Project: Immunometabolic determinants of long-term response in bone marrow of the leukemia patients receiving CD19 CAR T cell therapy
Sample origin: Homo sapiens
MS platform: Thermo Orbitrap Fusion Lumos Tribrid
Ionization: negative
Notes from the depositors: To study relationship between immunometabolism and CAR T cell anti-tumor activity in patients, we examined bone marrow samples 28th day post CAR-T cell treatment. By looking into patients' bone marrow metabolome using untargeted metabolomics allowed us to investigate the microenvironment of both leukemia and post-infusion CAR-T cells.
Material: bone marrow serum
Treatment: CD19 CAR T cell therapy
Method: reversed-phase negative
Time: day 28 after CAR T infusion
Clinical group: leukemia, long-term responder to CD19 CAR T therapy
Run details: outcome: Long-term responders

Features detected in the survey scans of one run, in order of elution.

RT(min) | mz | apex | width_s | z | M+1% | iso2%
0.04 | 482.7892 | 1.3e7 | 3 | - | - | -
0.04 | 416.7970 | 1.8e6 | 5 | 1 | 16 | 18
0.04 | 123.9465 | 1.2e6 | 8 | - | - | -
0.07 | 326.8302 | 1.3e6 | 7 | 1 | 11 | 30
0.08 | 344.8666 | 1.8e6 | 11 | 1 | 14 | 13
0.08 | 453.7867 | 1.4e6 | 9 | - | - | -
0.11 | 307.8561 | 3.5e6 | 17 | - | - | -
0.29 | 225.8974 | 1.4e6 | 43 | 1 | 4 | 34
0.30 | 207.9312 | 2.5e6 | 47 | - | - | -
0.33 | 116.9286 | 1.1e7 | 47 | - | - | -
0.46 | 352.8537 | 1.9e6 | 40 | - | - | -
0.47 | 235.9261 | 9.3e6 | 47 | - | - | -
0.47 | 145.9309 | 2.4e6 | 47 | - | - | -
0.47 | 117.9286 | 1.3e6 | 29 | - | - | -
0.47 | 239.9030 | 1.3e6 | 46 | - | - | -
0.67 | 198.9364 | 7.2e6 | 51 | - | - | -
0.76 | 170.9416 | 1.3e6 | 51 | 1 | 2 | -
0.84 | 275.9059 | 1.9e6 | 5 | 1 | 16 | 15
0.85 | 130.9837 | 1.7e6 | 7 | 1 | 13 | 15
0.86 | 272.9589 | 4.9e6 | 5 | 1 | 28 | 25
0.87 | 158.9786 | 1.0e7 | 7 | 1 | 11 | 14
0.87 | 174.9561 | 2.3e6 | 7 | 1 | 4 | -
0.88 | 115.9208 | 1.3e6 | 37 | 1 | 12 | -
0.89 | 226.9660 | 3.9e6 | 5 | 1 | 13 | 15
0.90 | 362.9409 | 7.1e6 | 5 | 1 | 18 | 12
0.90 | 294.9535 | 3.1e6 | 4 | 1 | 13 | 11
0.90 | 430.9286 | 2.7e6 | 5 | 1 | 21 | 15
0.90 | 334.9114 | 1.5e6 | 2 | - | - | -
0.90 | 439.8887 | 1.3e6 | 4 | - | - | -
0.91 | 566.9033 | 3.3e6 | 5 | 1 | 25 | 15
0.91 | 634.8914 | 3.0e6 | 4 | 1 | 21 | 19
0.91 | 498.9159 | 2.7e6 | 5 | 1 | 21 | 15
0.91 | 702.8786 | 2.4e6 | 4 | 1 | 23 | 19
0.91 | 838.8530 | 1.4e6 | 4 | 1 | 25 | 19
0.92 | 770.8658 | 1.8e6 | 4 | 1 | 23 | 16
0.93 | 815.8573 | 1.6e6 | 4 | 1 | 37 | -
0.93 | 781.8636 | 1.5e6 | 4 | 1 | 34 | -
0.94 | 849.8508 | 1.6e6 | 5 | 1 | 35 | -
0.94 | 883.8443 | 1.3e6 | 4 | 2 | 57 | -
0.94 | 713.8761 | 1.3e6 | 4 | 1 | 23 | -
0.95 | 747.8695 | 1.6e6 | 4 | - | - | -
0.98 | 112.9857 | 5.7e7 | 2 | 1 | 3 | -
0.98 | 178.2977 | 1.7e6 | 5 | - | - | -
0.99 | 656.8858 | 7.6e7 | 6 | 1 | 11 | 4
0.99 | 724.8731 | 7.0e7 | 6 | 1 | 12 | 4
0.99 | 792.8605 | 5.5e7 | 6 | 1 | 13 | 4
0.99 | 860.8476 | 3.6e7 | 6 | 1 | 16 | 4
0.99 | 758.8669 | 2.4e7 | 5 | 1 | 13 | -
0.99 | 928.8353 | 2.1e7 | 6 | 1 | 15 | 4
0.99 | 826.8544 | 2.0e7 | 5 | 1 | 14 | -
0.99 | 690.8795 | 1.8e7 | 5 | 1 | 11 | -
0.99 | 894.8416 | 1.4e7 | 5 | 1 | 14 | -
0.99 | 996.8229 | 1.3e7 | 6 | 1 | 19 | 5
0.99 | 740.8473 | 1.3e7 | 5 | 1 | 17 | 11
0.99 | 766.8541 | 1.1e7 | 5 | 1 | 18 | -
0.99 | 808.8344 | 1.1e7 | 5 | 1 | 17 | 12
0.99 | 800.8476 | 1.1e7 | 5 | 1 | 22 | -
0.99 | 868.8348 | 9.1e6 | 5 | 1 | 23 | -
0.99 | 732.8603 | 8.8e6 | 5 | 1 | 22 | -
0.99 | 1064.8105 | 8.7e6 | 5 | 1 | 15 | 4
0.99 | 962.8290 | 8.2e6 | 5 | 1 | 20 | -
0.99 | 902.8289 | 7.6e6 | 5 | 1 | 24 | -
0.99 | 698.8670 | 7.3e6 | 5 | 1 | 18 | -
0.99 | 876.8218 | 7.3e6 | 5 | 1 | 20 | 12
0.99 | 759.3686 | 6.4e6 | 5 | 2 | 46 | -
0.99 | 936.8226 | 6.1e6 | 4 | 1 | 25 | -
0.99 | 1030.8164 | 5.8e6 | 5 | 1 | 17 | -
0.99 | 725.3749 | 5.7e6 | 5 | - | - | -
0.99 | 827.3562 | 5.7e6 | 5 | 1 | 13 | -
0.99 | 793.3624 | 5.7e6 | 5 | 2 | 128 | -
0.99 | 861.3495 | 5.2e6 | 5 | 2 | 108 | -
0.99 | 1132.7975 | 5.1e6 | 5 | 1 | 23 | -
0.99 | 944.8090 | 5.1e6 | 5 | 1 | 22 | -
0.99 | 691.3812 | 4.6e6 | 5 | 2 | 44 | -
0.99 | 970.8162 | 4.6e6 | 5 | 1 | 28 | -
0.99 | 622.8922 | 4.5e6 | 5 | 1 | 10 | -
0.99 | 1004.8099 | 4.5e6 | 4 | 1 | 24 | -
0.99 | 895.3434 | 4.4e6 | 5 | - | - | -
0.99 | 1098.8036 | 3.6e6 | 5 | 1 | 24 | -
0.99 | 929.3371 | 3.4e6 | 5 | 2 | 98 | -
0.99 | 1012.7969 | 3.2e6 | 5 | 1 | 28 | 13
0.99 | 1072.7969 | 3.2e6 | 4 | 1 | 31 | -
0.99 | 963.3309 | 3.1e6 | 5 | 1 | 11 | -
0.99 | 733.3620 | 2.9e6 | 4 | 2 | 68 | -
0.99 | 767.3555 | 2.9e6 | 4 | 2 | 70 | -
0.99 | 801.3493 | 2.8e6 | 5 | 2 | 84 | -
0.99 | 835.3432 | 2.8e6 | 5 | 2 | 81 | -
0.99 | 1200.7849 | 2.8e6 | 5 | 1 | 25 | -
0.99 | 657.3877 | 2.8e6 | 5 | - | - | -
0.99 | 1106.7910 | 2.7e6 | 5 | 1 | 25 | -
0.99 | 869.3366 | 2.7e6 | 5 | 2 | 80 | -
0.99 | 903.3304 | 2.6e6 | 4 | 2 | 71 | -
0.99 | 1166.7902 | 2.4e6 | 4 | 1 | 23 | -
0.99 | 1080.7842 | 2.3e6 | 5 | - | - | -
0.99 | 1031.3180 | 2.3e6 | 4 | - | - | -
0.99 | 937.3243 | 2.3e6 | 4 | 2 | 67 | -
0.99 | 997.3246 | 2.2e6 | 5 | 2 | 110 | -
0.99 | 774.8409 | 2.2e6 | 4 | 1 | 33 | -
0.99 | 1039.3049 | 1.9e6 | 5 | - | - | -
0.99 | 699.3685 | 1.8e6 | 5 | 2 | 70 | -
